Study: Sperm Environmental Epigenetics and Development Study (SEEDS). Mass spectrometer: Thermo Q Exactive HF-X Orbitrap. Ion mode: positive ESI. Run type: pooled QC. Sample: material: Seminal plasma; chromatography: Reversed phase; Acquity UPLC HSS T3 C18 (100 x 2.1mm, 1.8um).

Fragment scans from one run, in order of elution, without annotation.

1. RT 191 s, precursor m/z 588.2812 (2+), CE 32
86.096 [31]
129.103 [36]
130.051 [33]
147.076 [46]
257.124 [52]
258.108 [51]
443.225 [39]
544.270 [34]
566.284 [100]
566.784 [37]

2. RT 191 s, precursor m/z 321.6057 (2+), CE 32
84.045 [100]
86.096 [86]
102.055 [66]
220.074 [58]
226.073 [59]
235.078 [85]
249.076 [56]
299.093 [57]
299.600 [55]
321.607 [95]

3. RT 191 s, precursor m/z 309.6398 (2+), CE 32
70.065 [38]
84.044 [68]
86.097 [40]
126.055 [19]
130.050 [43]
136.076 [32]
147.076 [36]
195.113 [18]
213.123 [100]
246.607 [28]

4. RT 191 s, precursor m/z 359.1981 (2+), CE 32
70.065 [10]
84.044 [8]
86.097 [14]
110.071 [5]
112.087 [6]
293.651 [21]
302.657 [27]
350.193 [50]
350.691 [16]
359.198 [100]

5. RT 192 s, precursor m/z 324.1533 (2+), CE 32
70.065 [13]
72.081 [30]
84.045 [15]
88.039 [19]
102.055 [14]
127.087 [16]
130.050 [12]
142.086 [13]
187.108 [100]
433.204 [70]

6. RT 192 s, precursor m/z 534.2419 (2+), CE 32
74.060 [13]
84.045 [28]
84.081 [59]
101.071 [13]
110.072 [45]
120.081 [30]
129.102 [100]
130.049 [15]
215.764 [16]
241.083 [14]

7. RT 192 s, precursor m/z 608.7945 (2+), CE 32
84.044 [7]
84.081 [16]
102.055 [12]
129.102 [37]
130.050 [10]
147.076 [10]
186.124 [8]
234.109 [11]
240.137 [5]
608.795 [100]

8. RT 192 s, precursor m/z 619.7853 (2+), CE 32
102.055 [8]
129.102 [11]
130.050 [5]
147.077 [4]
256.091 [3]
610.778 [4]
611.275 [5]
619.786 [100]
640.307 [7]
768.400 [3]

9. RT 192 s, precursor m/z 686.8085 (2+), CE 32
129.102 [41]
186.125 [15]
195.077 [15]
212.103 [20]
265.083 [12]
445.238 [24]
629.789 [26]
677.802 [16]
678.296 [18]
686.808 [100]

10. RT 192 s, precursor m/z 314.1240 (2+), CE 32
84.044 [25]
218.088 [13]
227.092 [77]
227.588 [21]
241.090 [28]
291.613 [100]
292.115 [23]
300.063 [23]
305.610 [43]
314.123 [78]

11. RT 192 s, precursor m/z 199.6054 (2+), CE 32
74.096 [25]
84.045 [68]
86.060 [27]
110.071 [40]
156.078 [100]
168.089 [24]
171.088 [91]
183.912 [23]
184.969 [51]
191.092 [54]

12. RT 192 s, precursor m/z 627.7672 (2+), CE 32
129.102 [5]
392.685 [6]
489.202 [5]
563.739 [4]
597.242 [4]
605.756 [11]
606.252 [6]
618.766 [7]
619.255 [10]
627.769 [100]

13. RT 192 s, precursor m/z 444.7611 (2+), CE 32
84.081 [76]
129.102 [100]
147.077 [9]
186.124 [20]
197.165 [8]
234.109 [8]
419.227 [7]
436.247 [9]
444.762 [92]
647.333 [12]

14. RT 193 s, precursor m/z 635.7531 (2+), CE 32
129.102 [45]
562.223 [22]
575.241 [19]
584.241 [53]
584.744 [31]
613.741 [35]
614.235 [17]
626.750 [53]
627.249 [34]
635.755 [100]

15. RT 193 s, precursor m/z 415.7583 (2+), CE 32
84.044 [16]
84.081 [63]
86.096 [11]
129.102 [100]
141.066 [13]
159.076 [15]
186.124 [16]
407.247 [10]
415.759 [49]
589.334 [10]

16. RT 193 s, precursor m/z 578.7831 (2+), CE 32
84.045 [17]
101.071 [14]
110.072 [32]
129.103 [20]
203.103 [22]
230.114 [15]
299.138 [15]
398.206 [14]
560.258 [16]
578.784 [100]

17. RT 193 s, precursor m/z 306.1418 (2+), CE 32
56.050 [49]
74.060 [92]
84.044 [100]
86.096 [31]
102.055 [23]
335.685 [34]
344.198 [34]
400.207 [67]
408.720 [74]
409.220 [25]

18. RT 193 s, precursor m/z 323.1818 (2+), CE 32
72.081 [100]
84.044 [39]
86.097 [34]
102.055 [31]
129.103 [66]
187.109 [89]
218.868 [39]
258.865 [38]
308.906 [33]
433.207 [69]

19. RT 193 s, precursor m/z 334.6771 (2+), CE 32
70.065 [13]
86.097 [7]
110.071 [100]
175.121 [8]
278.132 [30]
288.201 [8]
302.779 [9]
334.678 [62]
531.287 [16]
647.303 [10]

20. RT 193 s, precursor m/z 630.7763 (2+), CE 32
110.072 [46]
129.103 [23]
166.062 [14]
251.151 [12]
557.255 [7]
622.245 [7]
623.974 [11]
624.284 [9]
630.783 [100]
819.368 [12]

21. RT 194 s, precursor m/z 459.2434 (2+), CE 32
74.060 [11]
84.045 [6]
203.101 [7]
335.685 [6]
344.198 [6]
402.222 [13]
414.735 [6]
450.730 [45]
451.231 [14]
459.244 [100]

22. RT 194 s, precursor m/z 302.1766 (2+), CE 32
84.044 [17]
84.081 [14]
86.096 [100]
129.102 [49]
132.102 [14]
293.172 [48]
293.671 [16]
341.183 [10]
455.226 [17]
456.213 [19]

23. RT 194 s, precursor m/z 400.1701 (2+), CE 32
70.065 [100]
72.081 [11]
87.055 [12]
88.040 [17]
98.024 [11]
116.071 [62]
140.033 [13]
348.139 [12]
386.215 [10]
501.240 [12]

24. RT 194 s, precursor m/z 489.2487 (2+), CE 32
72.081 [100]
84.045 [32]
84.081 [26]
101.071 [25]
106.050 [27]
117.103 [20]
129.103 [39]
193.082 [36]
228.135 [31]
750.364 [21]

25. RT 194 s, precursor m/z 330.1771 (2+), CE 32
84.044 [100]
86.096 [47]
102.055 [37]
130.049 [61]
147.076 [31]
321.172 [95]
321.671 [38]
383.167 [55]
468.253 [32]
496.253 [36]

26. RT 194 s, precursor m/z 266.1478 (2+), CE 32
120.081 [100]
249.124 [6]

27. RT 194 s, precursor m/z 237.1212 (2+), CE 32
73.047 [11]
107.052 [8]
188.970 [11]
192.964 [14]
204.964 [11]
206.979 [15]
207.071 [21]
218.980 [8]
222.979 [23]
223.064 [100]

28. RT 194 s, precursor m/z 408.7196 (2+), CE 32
70.065 [10]
84.044 [17]
86.096 [12]
102.056 [11]
110.071 [8]
133.061 [8]
351.699 [14]
400.207 [52]
400.707 [16]
408.720 [100]

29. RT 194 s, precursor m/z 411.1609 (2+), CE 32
70.065 [8]
110.072 [8]
116.071 [6]
136.075 [18]
251.102 [26]
279.098 [8]
340.643 [12]
386.215 [5]
389.166 [100]
389.666 [32]

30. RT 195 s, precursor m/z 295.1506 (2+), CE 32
84.045 [79]
84.081 [36]
86.097 [78]
110.072 [100]
218.869 [45]
236.880 [35]
248.991 [37]
273.788 [39]
276.984 [67]
277.149 [72]

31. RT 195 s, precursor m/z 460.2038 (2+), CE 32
72.081 [43]
84.044 [72]
102.055 [82]
129.102 [100]
130.050 [43]
259.092 [41]
262.140 [45]
355.161 [41]
373.172 [36]
460.204 [50]

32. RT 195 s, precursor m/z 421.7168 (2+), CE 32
84.080 [6]
110.071 [100]
253.093 [13]
357.669 [20]
358.172 [6]
421.717 [92]
462.244 [7]
577.273 [6]
590.336 [9]
705.366 [6]

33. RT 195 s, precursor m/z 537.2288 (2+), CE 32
84.044 [17]
101.071 [20]
157.097 [38]
185.092 [41]
260.124 [100]
347.158 [19]
428.180 [18]
556.228 [15]
797.302 [17]
814.329 [15]

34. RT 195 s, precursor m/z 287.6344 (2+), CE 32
110.071 [45]
110.097 [17]
136.076 [100]
152.592 [47]
165.055 [25]
182.081 [23]
195.115 [24]
257.126 [57]
257.627 [15]
332.172 [22]

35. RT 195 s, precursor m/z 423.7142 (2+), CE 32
84.045 [20]
86.097 [26]
110.071 [100]
130.050 [16]
141.066 [11]
147.076 [22]
159.076 [19]
187.072 [11]
423.716 [45]
452.225 [23]

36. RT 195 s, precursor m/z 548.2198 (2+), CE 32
110.071 [6]
157.098 [10]
185.092 [7]
381.153 [6]
428.174 [6]
540.209 [6]
548.219 [100]
668.261 [12]
911.329 [6]
998.379 [14]

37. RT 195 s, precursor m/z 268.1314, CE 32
120.081 [69]
121.084 [100]
250.127 [7]

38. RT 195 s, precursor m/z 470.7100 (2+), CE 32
84.044 [27]
84.081 [25]
86.096 [100]
110.071 [62]
129.102 [32]
195.088 [35]
201.124 [40]
276.159 [22]
470.710 [44]
591.294 [23]

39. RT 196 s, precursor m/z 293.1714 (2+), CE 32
84.045 [18]
86.097 [40]
136.076 [100]
160.061 [16]
182.082 [23]
202.964 [16]
246.955 [17]
247.107 [20]
264.965 [18]
293.175 [27]

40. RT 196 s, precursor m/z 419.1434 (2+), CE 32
72.081 [100]
84.044 [55]
84.081 [33]
110.072 [74]
129.102 [52]
173.056 [53]
190.082 [48]
337.150 [71]
355.164 [80]
401.166 [42]

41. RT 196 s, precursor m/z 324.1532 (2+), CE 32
70.065 [14]
72.081 [27]
84.044 [15]
88.039 [20]
102.055 [14]
112.087 [12]
127.087 [19]
142.086 [16]
187.108 [100]
433.204 [68]

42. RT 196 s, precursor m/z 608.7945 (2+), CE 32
84.081 [44]
86.096 [29]
102.056 [28]
110.071 [33]
129.102 [100]
147.076 [27]
187.144 [67]
534.720 [66]
805.293 [47]
805.807 [33]

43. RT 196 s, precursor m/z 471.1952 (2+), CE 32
84.044 [39]
84.081 [29]
86.097 [72]
88.040 [19]
110.071 [55]
129.102 [34]
201.123 [100]
334.141 [16]
591.291 [44]
591.788 [32]

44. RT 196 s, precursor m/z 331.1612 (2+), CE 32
72.081 [68]
84.044 [95]
86.096 [32]
102.055 [63]
129.102 [58]
143.119 [50]
183.113 [100]
302.808 [37]
468.258 [38]
496.252 [45]

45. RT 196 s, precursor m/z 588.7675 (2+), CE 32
105.066 [42]
110.071 [35]
129.102 [12]
181.060 [14]
195.087 [9]
216.098 [44]
276.154 [12]
287.136 [11]
588.768 [100]
961.441 [18]

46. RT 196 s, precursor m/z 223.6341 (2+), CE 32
129.103 [19]
207.033 [100]
208.033 [22]
209.012 [30]
210.013 [5]
226.044 [97]
226.116 [7]
227.022 [35]
228.023 [8]
244.128 [5]

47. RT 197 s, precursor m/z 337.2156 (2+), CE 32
84.081 [100]
110.072 [12]
129.102 [48]
130.088 [12]
204.135 [31]
218.873 [12]
328.701 [34]
329.206 [10]
432.249 [14]
545.339 [14]

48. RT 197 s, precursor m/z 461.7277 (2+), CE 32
72.081 [53]
84.045 [26]
84.081 [27]
102.055 [18]
129.102 [52]
130.051 [12]
145.060 [11]
163.072 [100]
187.108 [11]
216.136 [11]

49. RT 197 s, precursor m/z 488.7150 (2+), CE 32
84.045 [42]
129.102 [100]
130.050 [38]
141.066 [45]
159.077 [58]
187.071 [74]
240.134 [38]
262.140 [39]
488.716 [61]
661.313 [46]

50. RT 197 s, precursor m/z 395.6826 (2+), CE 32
70.029 [26]
72.080 [24]
84.045 [80]
84.081 [24]
110.071 [100]
129.103 [48]
136.076 [58]
165.054 [22]
497.215 [22]
502.888 [26]

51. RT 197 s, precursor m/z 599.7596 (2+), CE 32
84.081 [23]
105.067 [14]
110.072 [30]
129.101 [19]
216.099 [10]
276.146 [13]
313.805 [9]
591.274 [11]
599.757 [100]
744.190 [10]

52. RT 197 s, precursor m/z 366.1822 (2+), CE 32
84.044 [100]
84.081 [26]
101.071 [28]
129.102 [35]
136.076 [75]
181.061 [30]
359.510 [25]
359.846 [23]
417.711 [33]
431.274 [25]

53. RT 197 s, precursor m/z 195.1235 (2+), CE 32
69.070 [8]
84.045 [32]
84.081 [31]
86.096 [69]
129.102 [100]
163.115 [14]
222.124 [8]
240.134 [17]
257.161 [7]
260.197 [5]

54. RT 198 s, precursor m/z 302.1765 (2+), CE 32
60.045 [100]
84.044 [87]
86.097 [100]
102.055 [54]
110.071 [42]
126.055 [48]
129.102 [38]
130.051 [60]
284.051 [69]
293.173 [61]

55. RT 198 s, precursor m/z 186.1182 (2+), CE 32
69.070 [6]
84.044 [31]
84.081 [32]
86.096 [57]
106.573 [6]
126.055 [6]
129.102 [100]
130.106 [5]
222.124 [6]
240.134 [11]

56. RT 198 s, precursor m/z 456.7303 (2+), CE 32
74.060 [13]
84.044 [6]
86.097 [6]
110.071 [53]
156.077 [63]
203.103 [13]
231.098 [7]
341.686 [7]
456.731 [100]
757.384 [9]

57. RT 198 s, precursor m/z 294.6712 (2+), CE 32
72.081 [100]
84.045 [10]
84.081 [13]
129.102 [34]
239.152 [13]
240.134 [15]
276.144 [13]
294.672 [11]
472.243 [12]
489.268 [10]

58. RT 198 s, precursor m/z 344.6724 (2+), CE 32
70.065 [10]
84.045 [16]
86.096 [36]
110.072 [18]
175.119 [12]
183.113 [14]
201.123 [100]
229.118 [10]
460.228 [69]
461.230 [10]

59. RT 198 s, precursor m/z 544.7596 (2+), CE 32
84.044 [17]
84.081 [14]
101.071 [19]
110.071 [62]
120.081 [54]
129.102 [26]
471.232 [18]
535.757 [21]
536.254 [20]
544.759 [100]

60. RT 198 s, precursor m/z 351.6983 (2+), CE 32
70.065 [28]
84.044 [59]
86.096 [26]
102.055 [29]
112.087 [17]
166.114 [16]
222.656 [16]
286.151 [14]
295.156 [51]
351.698 [100]

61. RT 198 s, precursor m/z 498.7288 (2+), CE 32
84.044 [17]
84.081 [22]
86.096 [44]
110.071 [100]
129.102 [36]
187.144 [46]
200.139 [19]
444.710 [16]
592.277 [15]
592.609 [15]

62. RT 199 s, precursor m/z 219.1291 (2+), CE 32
70.065 [65]
86.096 [100]
110.071 [72]
187.107 [82]
205.012 [45]
206.979 [37]
235.118 [35]
288.145 [36]
306.152 [24]
324.168 [24]

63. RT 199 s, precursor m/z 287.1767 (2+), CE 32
70.065 [11]
84.044 [13]
86.096 [13]
175.119 [8]
221.630 [9]
222.657 [8]
230.635 [65]
231.136 [12]
248.647 [8]
287.177 [100]

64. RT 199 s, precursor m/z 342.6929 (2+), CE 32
70.065 [10]
84.044 [19]
86.096 [10]
112.087 [6]
166.114 [5]
222.656 [8]
286.151 [48]
286.650 [13]
313.169 [12]
342.693 [100]

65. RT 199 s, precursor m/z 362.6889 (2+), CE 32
70.066 [6]
115.087 [5]
297.142 [16]
306.147 [7]
353.685 [10]
354.178 [8]
362.689 [100]
529.265 [6]
571.294 [8]
702.392 [8]

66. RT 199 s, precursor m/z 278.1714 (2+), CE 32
70.065 [19]
84.044 [11]
86.096 [12]
112.087 [12]
221.630 [52]
222.131 [11]
225.645 [9]
248.647 [11]
263.649 [13]
278.172 [100]

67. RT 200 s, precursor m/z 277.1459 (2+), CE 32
70.065 [82]
84.044 [24]
112.087 [55]
115.087 [11]
157.108 [9]
233.624 [10]
263.148 [100]
263.649 [26]
277.145 [55]
414.209 [39]

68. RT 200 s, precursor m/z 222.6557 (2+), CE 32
70.065 [8]
84.044 [25]
86.097 [7]
166.114 [15]
207.032 [26]
209.012 [7]
222.656 [9]
225.043 [100]
227.021 [7]
278.171 [9]

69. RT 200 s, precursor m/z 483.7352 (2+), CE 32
84.044 [13]
88.039 [17]
129.102 [14]
133.061 [42]
136.076 [21]
244.093 [25]
417.710 [13]
483.735 [100]
594.342 [22]
723.378 [19]

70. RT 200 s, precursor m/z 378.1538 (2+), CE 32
70.065 [61]
112.087 [71]
304.105 [37]
313.110 [40]
325.626 [41]
327.124 [31]
334.632 [27]
369.152 [36]
369.653 [100]
378.154 [50]

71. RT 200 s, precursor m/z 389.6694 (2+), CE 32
84.081 [18]
129.102 [100]
222.124 [9]
230.617 [6]
240.134 [52]
258.144 [9]
260.197 [7]
341.650 [7]
364.651 [7]
371.228 [25]

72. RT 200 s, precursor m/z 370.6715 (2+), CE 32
86.097 [9]
129.103 [13]
240.134 [8]
297.149 [15]
305.125 [12]
306.151 [12]
353.156 [9]
361.667 [16]
362.160 [25]
370.672 [100]

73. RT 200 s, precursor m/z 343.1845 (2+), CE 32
70.065 [21]
84.044 [40]
86.096 [23]
112.087 [16]
115.087 [11]
166.114 [11]
222.656 [16]
286.151 [100]
286.650 [35]
313.169 [27]

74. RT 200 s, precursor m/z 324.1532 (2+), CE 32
70.065 [18]
72.081 [27]
84.045 [18]
88.039 [24]
102.055 [14]
127.087 [16]
142.086 [14]
187.108 [100]
415.190 [15]
433.202 [70]

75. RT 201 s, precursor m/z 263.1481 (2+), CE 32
60.081 [12]
70.065 [32]
85.028 [100]
86.032 [46]
101.060 [16]
103.039 [27]
112.087 [15]
203.091 [13]
204.096 [38]
414.209 [14]

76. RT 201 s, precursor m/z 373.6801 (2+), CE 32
84.044 [24]
84.081 [19]
110.072 [15]
129.102 [15]
136.076 [36]
147.113 [9]
226.037 [11]
364.673 [10]
365.165 [8]
373.680 [100]

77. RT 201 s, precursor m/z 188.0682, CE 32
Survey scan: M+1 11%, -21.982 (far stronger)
188.068 [100]

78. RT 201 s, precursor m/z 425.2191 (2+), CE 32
74.060 [13]
84.044 [22]
84.081 [18]
86.096 [58]
106.050 [19]
110.072 [23]
129.103 [38]
143.118 [100]
171.113 [24]
679.338 [15]

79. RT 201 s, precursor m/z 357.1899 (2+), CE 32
70.065 [37]
84.081 [23]
110.071 [33]
120.081 [100]
129.102 [30]
147.113 [14]
195.088 [16]
235.128 [72]
283.655 [34]
357.192 [38]

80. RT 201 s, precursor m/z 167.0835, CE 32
120.081 [13]
121.084 [100]

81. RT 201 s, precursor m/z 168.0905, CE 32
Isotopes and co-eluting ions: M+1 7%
120.081 [100]
121.084 [29]
122.088 [98]
133.055 [6]
168.091 [10]

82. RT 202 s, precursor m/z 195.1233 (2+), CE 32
84.045 [35]
84.081 [37]
86.097 [72]
105.935 [22]
125.071 [13]
129.102 [100]
135.081 [20]
149.962 [30]
163.115 [10]
240.133 [15]

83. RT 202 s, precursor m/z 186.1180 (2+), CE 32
84.044 [43]
84.081 [9]
86.096 [18]
98.060 [8]
126.055 [100]
129.103 [30]
138.055 [12]
144.065 [21]
168.066 [8]
172.992 [16]

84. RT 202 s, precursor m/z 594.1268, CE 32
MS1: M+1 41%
210.050 [100]
594.127 [13]

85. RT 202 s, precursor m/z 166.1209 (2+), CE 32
120.081 [100]

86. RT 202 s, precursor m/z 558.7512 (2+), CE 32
84.081 [25]
110.071 [29]
129.102 [26]
130.086 [14]
136.076 [38]
147.113 [21]
210.050 [11]
313.076 [20]
393.096 [12]
558.751 [100]

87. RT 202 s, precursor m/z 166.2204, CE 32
120.081 [100]

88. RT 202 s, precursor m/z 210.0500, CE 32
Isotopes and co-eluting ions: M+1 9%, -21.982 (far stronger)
117.988 [1]
210.050 [100]

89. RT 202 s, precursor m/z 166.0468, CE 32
120.081 [100]

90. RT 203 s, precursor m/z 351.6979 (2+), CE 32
84.045 [17]
102.055 [9]
222.656 [9]
286.151 [12]
287.178 [11]
295.156 [40]
295.657 [8]
342.695 [12]
343.189 [10]
351.698 [100]

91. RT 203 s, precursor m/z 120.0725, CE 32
91.054 [6]
93.070 [27]
103.054 [100]

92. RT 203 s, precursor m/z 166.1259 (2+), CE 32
120.081 [100]

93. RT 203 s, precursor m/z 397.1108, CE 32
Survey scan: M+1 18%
210.050 [100]

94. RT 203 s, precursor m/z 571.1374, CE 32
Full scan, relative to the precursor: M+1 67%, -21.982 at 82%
112.930 [12]
139.941 [10]
141.055 [25]
142.064 [14]
167.935 [26]
210.049 [22]
244.003 [12]
260.000 [15]
362.068 [82]
407.066 [100]

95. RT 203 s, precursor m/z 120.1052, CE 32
91.054 [8]
93.070 [29]
103.054 [100]

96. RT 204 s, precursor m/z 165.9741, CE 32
120.081 [100]

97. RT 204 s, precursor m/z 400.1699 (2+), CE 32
70.065 [100]
87.056 [15]
88.040 [17]
98.023 [10]
116.071 [59]
140.034 [13]
196.061 [9]
348.139 [10]
386.212 [10]
501.237 [9]

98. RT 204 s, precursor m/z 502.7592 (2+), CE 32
70.065 [4]
116.071 [10]
143.081 [6]
161.092 [6]
380.193 [5]
445.740 [9]
458.254 [7]
494.247 [39]
494.747 [16]
502.760 [100]

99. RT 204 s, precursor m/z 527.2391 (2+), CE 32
86.097 [42]
87.055 [16]
88.040 [31]
110.071 [42]
155.118 [21]
183.113 [23]
200.139 [100]
213.098 [29]
228.135 [30]
826.347 [35]

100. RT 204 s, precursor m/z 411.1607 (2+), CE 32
70.065 [8]
340.636 [11]
341.137 [5]
389.167 [100]
389.668 [28]
411.161 [4]
